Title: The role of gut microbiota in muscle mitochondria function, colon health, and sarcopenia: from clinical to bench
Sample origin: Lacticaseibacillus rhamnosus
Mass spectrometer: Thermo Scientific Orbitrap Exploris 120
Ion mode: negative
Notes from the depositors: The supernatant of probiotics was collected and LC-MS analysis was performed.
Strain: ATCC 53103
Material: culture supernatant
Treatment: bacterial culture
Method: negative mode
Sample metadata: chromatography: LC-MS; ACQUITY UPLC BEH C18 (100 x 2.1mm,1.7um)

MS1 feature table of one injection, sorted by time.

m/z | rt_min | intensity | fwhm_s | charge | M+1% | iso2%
142.1 | 2.96 | 1.3e6 | 3 | - | - | -
198.1 | 2.96 | 1.2e6 | 3 | - | - | -
466.2 | 2.96 | 9.3e5 | 3 | - | - | -
230.1 | 2.96 | 8.7e5 | 7 | - | - | -
434.2 | 2.96 | 8.1e5 | 5 | - | - | -
444.2 | 2.96 | 6.1e5 | 5 | - | - | -
321.1 | 2.96 | 5.4e5 | 3 | - | - | -
498.2 | 2.96 | 4.8e5 | 5 | - | - | -
429.2 | 2.96 | 4.5e5 | 6 | - | - | -
183.0 | 2.96 | 4.2e5 | 5 | - | - | -
492.2 | 2.96 | 3.7e5 | 4 | - | - | -
408.2 | 2.96 | 2.5e5 | 8 | - | - | -
443.2 | 2.96 | 2.4e5 | 5 | - | - | -
265.0 | 2.96 | 2.2e5 | 7 | - | - | -
510.3 | 2.96 | 2.0e5 | 4 | - | - | -
512.2 | 2.96 | 2.0e5 | 6 | - | - | -
303.1 | 2.96 | 1.7e5 | 6 | - | - | -
271.1 | 2.97 | 9.5e5 | 5 | - | - | -
80.0 | 2.97 | 9.0e5 | 3 | - | - | -
300.2 | 2.97 | 6.2e5 | 4 | - | - | -
454.2 | 2.97 | 6.1e5 | 4 | - | - | -
357.1 | 2.97 | 4.4e5 | 7 | - | - | -
524.3 | 2.97 | 3.8e5 | 3 | - | - | -
320.1 | 2.97 | 2.7e5 | 5 | - | - | -
518.2 | 2.97 | 2.4e5 | 4 | - | - | -
338.2 | 2.99 | 9.1e5 | 4 | 1 | 19 | -
241.1 | 2.99 | 7.0e5 | 8 | - | - | -
430.2 | 2.99 | 6.4e5 | 7 | - | - | -
155.1 | 2.99 | 5.0e5 | 5 | - | - | -
232.1 | 2.99 | 4.8e5 | 3 | - | - | -
191.0 | 2.99 | 4.7e5 | 11 | - | - | -
169.1 | 2.99 | 4.2e5 | 4 | - | - | -
456.2 | 2.99 | 3.6e5 | 5 | - | - | -
497.3 | 2.99 | 2.6e5 | 9 | - | - | -
403.2 | 2.99 | 2.0e5 | 3 | - | - | -
417.2 | 2.99 | 1.8e5 | 7 | - | - | -
551.3 | 3.00 | 1.3e6 | 4 | 1 | 32 | -
427.2 | 3.00 | 1.2e6 | 4 | 1 | 31 | -
546.2 | 3.00 | 1.1e6 | 7 | - | - | -
415.2 | 3.00 | 9.7e5 | 3 | - | - | -
359.2 | 3.00 | 9.3e5 | 5 | - | - | -
440.2 | 3.00 | 9.2e5 | 3 | - | - | -
243.1 | 3.00 | 9.0e5 | 5 | - | - | -
672.3 | 3.00 | 8.0e5 | 8 | - | - | -
531.3 | 3.00 | 7.2e5 | 3 | - | - | -
254.1 | 3.00 | 7.0e5 | 3 | - | - | -
248.1 | 3.00 | 6.9e5 | 4 | - | - | -
464.2 | 3.00 | 6.1e5 | 8 | - | - | -
615.3 | 3.00 | 5.8e5 | 2 | - | - | -
511.3 | 3.00 | 5.1e5 | 2 | - | - | -
356.2 | 3.00 | 5.0e5 | 5 | - | - | -
625.4 | 3.00 | 4.9e5 | 4 | 1 | 45 | -
624.3 | 3.00 | 4.8e5 | 3 | - | - | -
732.4 | 3.00 | 4.6e5 | 6 | - | - | -
492.3 | 3.00 | 4.5e5 | 3 | - | - | -
519.3 | 3.00 | 3.7e5 | 8 | - | - | -
249.1 | 3.00 | 3.3e5 | 8 | - | - | -
246.1 | 3.00 | 3.3e5 | 8 | - | - | -
334.1 | 3.00 | 2.9e5 | 3 | - | - | -
723.4 | 3.00 | 2.6e5 | 5 | - | - | -
494.2 | 3.00 | 2.1e5 | 5 | - | - | -
272.1 | 3.01 | 1.5e6 | 3 | - | - | -
332.1 | 3.01 | 1.1e6 | 3 | - | - | -
292.1 | 3.01 | 9.6e5 | 3 | - | - | -
389.2 | 3.01 | 9.1e5 | 3 | - | - | -
369.2 | 3.01 | 8.7e5 | 5 | - | - | -
397.1 | 3.01 | 6.4e5 | 3 | - | - | -
197.1 | 3.01 | 6.3e5 | 3 | - | - | -
506.2 | 3.01 | 5.5e5 | 3 | - | - | -
371.2 | 3.01 | 4.5e5 | 7 | - | - | -
251.1 | 3.01 | 4.3e5 | 7 | - | - | -
533.3 | 3.01 | 2.6e5 | 7 | - | - | -
99.0 | 3.01 | 2.3e5 | 3 | - | - | -
196.1 | 3.02 | 1.2e6 | 3 | - | - | -
204.1 | 3.02 | 1.2e6 | 3 | - | - | -
301.2 | 3.02 | 7.0e5 | 3 | - | - | -
74.0 | 3.02 | 5.0e5 | 5 | - | - | -
98.0 | 3.02 | 4.9e5 | 7 | - | - | -
283.3 | 3.02 | 4.9e5 | 22 | - | - | -
412.2 | 3.02 | 4.6e5 | 4 | - | - | -
709.4 | 3.02 | 3.3e5 | 5 | - | - | -
279.1 | 3.03 | 1.5e6 | 3 | - | - | -
499.2 | 3.03 | 1.5e6 | 3 | - | - | -
452.2 | 3.03 | 1.3e6 | 3 | - | - | -
202.1 | 3.03 | 1.1e6 | 4 | - | - | -
501.3 | 3.03 | 8.3e5 | 5 | - | - | -
514.2 | 3.03 | 4.2e5 | 5 | - | - | -
162.0 | 3.05 | 7.2e5 | 10 | - | - | -
283.1 | 3.05 | 5.3e5 | 4 | - | - | -
221.1 | 3.05 | 4.6e5 | 11 | - | - | -
256.2 | 3.06 | 1.8e5 | 6 | - | - | -
278.1 | 3.07 | 9.9e5 | 4 | - | - | -
422.0 | 3.07 | 6.2e5 | 2 | - | - | -
277.0 | 3.07 | 3.1e5 | 2 | - | - | -
229.1 | 3.08 | 9.3e5 | 6 | - | - | -
206.1 | 3.08 | 4.5e5 | 6 | - | - | -
335.0 | 3.08 | 9.8e4 | 5 | - | - | -
271.1 | 3.09 | 6.0e5 | 3 | - | - | -
982.7 | 3.09 | 2.0e5 | 4 | - | - | -
269.2 | 3.09 | 1.6e5 | 19 | - | - | -
122.0 | 3.09 | 1.2e5 | 19 | - | - | -
310.0 | 3.10 | 1.2e6 | 3 | - | - | -
140.0 | 3.10 | 1.1e6 | 3 | - | - | -
799.9 | 3.10 | 9.6e5 | 3 | - | - | -
228.1 | 3.10 | 9.5e5 | 5 | - | - | -
844.8 | 3.10 | 9.2e5 | 3 | 1 | 20 | -
686.8 | 3.10 | 8.8e5 | 4 | 1 | 19 | -
703.9 | 3.10 | 8.6e5 | 3 | - | - | -
605.9 | 3.10 | 8.4e5 | 3 | 1 | 22 | 18
310.9 | 3.10 | 8.2e5 | 4 | - | - | -
940.8 | 3.10 | 7.1e5 | 3 | 1 | 30 | -
784.8 | 3.10 | 6.2e5 | 5 | 1 | 26 | -
480.9 | 3.10 | 5.2e5 | 4 | - | - | -
942.8 | 3.10 | 4.3e5 | 3 | - | - | -
882.8 | 3.10 | 4.2e5 | 4 | - | - | -
786.8 | 3.10 | 4.2e5 | 4 | - | - | -
410.9 | 3.10 | 4.1e5 | 5 | - | - | -
801.9 | 3.10 | 3.9e5 | 3 | - | - | -
335.9 | 3.10 | 3.8e5 | 3 | - | - | -
578.9 | 3.10 | 3.8e5 | 3 | - | - | -
688.8 | 3.10 | 3.7e5 | 5 | - | - | -
356.9 | 3.10 | 3.3e5 | 3 | - | - | -
1040.8 | 3.10 | 3.3e5 | 3 | - | - | -
1038.8 | 3.10 | 3.1e5 | 3 | - | - | -
398.2 | 3.10 | 3.0e5 | 3 | - | - | -
192.0 | 3.10 | 3.0e5 | 3 | - | - | -
884.8 | 3.10 | 2.9e5 | 4 | - | - | -
980.7 | 3.10 | 2.5e5 | 4 | - | - | -
317.0 | 3.10 | 2.5e5 | 3 | - | - | -
436.9 | 3.10 | 2.4e5 | 4 | - | - | -
531.9 | 3.10 | 2.2e5 | 3 | - | - | -
312.9 | 3.10 | 2.0e5 | 4 | - | - | -
504.3 | 3.10 | 2.0e5 | 5 | - | - | -
195.0 | 3.10 | 1.7e5 | 2 | - | - | -
1078.7 | 3.10 | 1.6e5 | 3 | - | - | -
812.4 | 3.10 | 1.6e5 | 5 | - | - | -
262.1 | 3.10 | 1.5e5 | 5 | - | - | -
482.9 | 3.10 | 1.4e5 | 3 | - | - | -
284.3 | 3.10 | 8.6e4 | 11 | - | - | -
267.1 | 3.11 | 8.0e5 | 3 | - | - | -
433.9 | 3.11 | 2.8e5 | 3 | - | - | -
464.0 | 3.11 | 2.1e5 | 3 | - | - | -
588.8 | 3.12 | 5.3e5 | 5 | - | - | -
598.3 | 3.12 | 2.5e5 | 4 | - | - | -
184.1 | 3.12 | 2.3e5 | 6 | - | - | -
590.8 | 3.12 | 2.3e5 | 4 | - | - | -
984.7 | 3.12 | 7.4e4 | 3 | - | - | -
450.0 | 3.13 | 4.1e5 | 3 | 1 | 11 | -
309.1 | 3.13 | 2.5e5 | 3 | - | - | -
477.2 | 3.13 | 1.1e5 | 5 | - | - | -
641.2 | 3.13 | 8.0e4 | 2 | - | - | -
325.1 | 3.13 | 6.5e4 | 3 | - | - | -
199.1 | 3.15 | 1.3e6 | 3 | 1 | 9 | -
345.1 | 3.15 | 7.6e5 | 3 | - | - | -
283.1 | 3.15 | 4.3e5 | 5 | - | - | -
336.1 | 3.15 | 2.7e5 | 2 | - | - | -
284.1 | 3.15 | 2.5e5 | 3 | - | - | -
499.3 | 3.15 | 1.8e5 | 5 | - | - | -
83.0 | 3.15 | 1.8e5 | 17 | - | - | -
386.2 | 3.15 | 1.7e5 | 6 | - | - | -
273.1 | 3.15 | 1.5e5 | 3 | - | - | -
405.2 | 3.15 | 1.4e5 | 3 | - | - | -
183.1 | 3.15 | 1.2e5 | 5 | - | - | -
288.1 | 3.15 | 1.2e5 | 7 | - | - | -
447.1 | 3.15 | 1.1e5 | 4 | - | - | -
272.1 | 3.15 | 8.7e4 | 2 | - | - | -
527.3 | 3.15 | 8.7e4 | 3 | - | - | -
568.3 | 3.15 | 5.5e4 | 4 | - | - | -
394.9 | 3.15 | 4.7e4 | 5 | - | - | -
492.9 | 3.15 | 3.7e4 | 4 | - | - | -
160.1 | 3.16 | 1.1e6 | 5 | - | - | -
469.2 | 3.16 | 9.5e5 | 3 | 1 | 24 | 10
379.2 | 3.16 | 9.0e5 | 5 | 1 | 17 | 11
365.2 | 3.16 | 8.6e5 | 3 | 1 | 16 | -
177.0 | 3.16 | 7.6e5 | 4 | - | - | -
275.1 | 3.16 | 6.4e5 | 3 | - | - | -
299.1 | 3.16 | 5.2e5 | 3 | - | - | -
329.1 | 3.16 | 4.5e5 | 5 | 1 | 22 | -
390.1 | 3.16 | 4.5e5 | 5 | - | - | -
294.1 | 3.16 | 3.5e5 | 3 | 1 | 13 | -
268.1 | 3.16 | 3.1e5 | 3 | - | - | -
296.1 | 3.16 | 2.9e5 | 3 | 1 | 18 | -
610.8 | 3.16 | 2.8e5 | 3 | - | - | -
457.2 | 3.16 | 2.3e5 | 2 | - | - | -
393.2 | 3.16 | 2.2e5 | 3 | - | - | -
260.1 | 3.16 | 2.2e5 | 3 | - | - | -
281.2 | 3.16 | 2.2e5 | 7 | - | - | -
189.1 | 3.16 | 2.1e5 | 3 | - | - | -
371.2 | 3.16 | 1.8e5 | 4 | - | - | -
294.9 | 3.16 | 1.6e5 | 5 | - | - | -
263.0 | 3.16 | 1.5e5 | 3 | - | - | -
435.2 | 3.16 | 1.5e5 | 3 | - | - | -
359.2 | 3.16 | 1.5e5 | 4 | - | - | -
224.2 | 3.16 | 1.0e5 | 6 | - | - | -
166.1 | 3.16 | 1.0e5 | 3 | - | - | -
396.2 | 3.16 | 1.0e5 | 3 | - | - | -
528.3 | 3.16 | 9.8e4 | 3 | - | - | -
355.2 | 3.16 | 8.8e4 | 7 | - | - | -
602.3 | 3.16 | 8.2e4 | 6 | - | - | -
308.1 | 3.16 | 8.1e4 | 3 | - | - | -
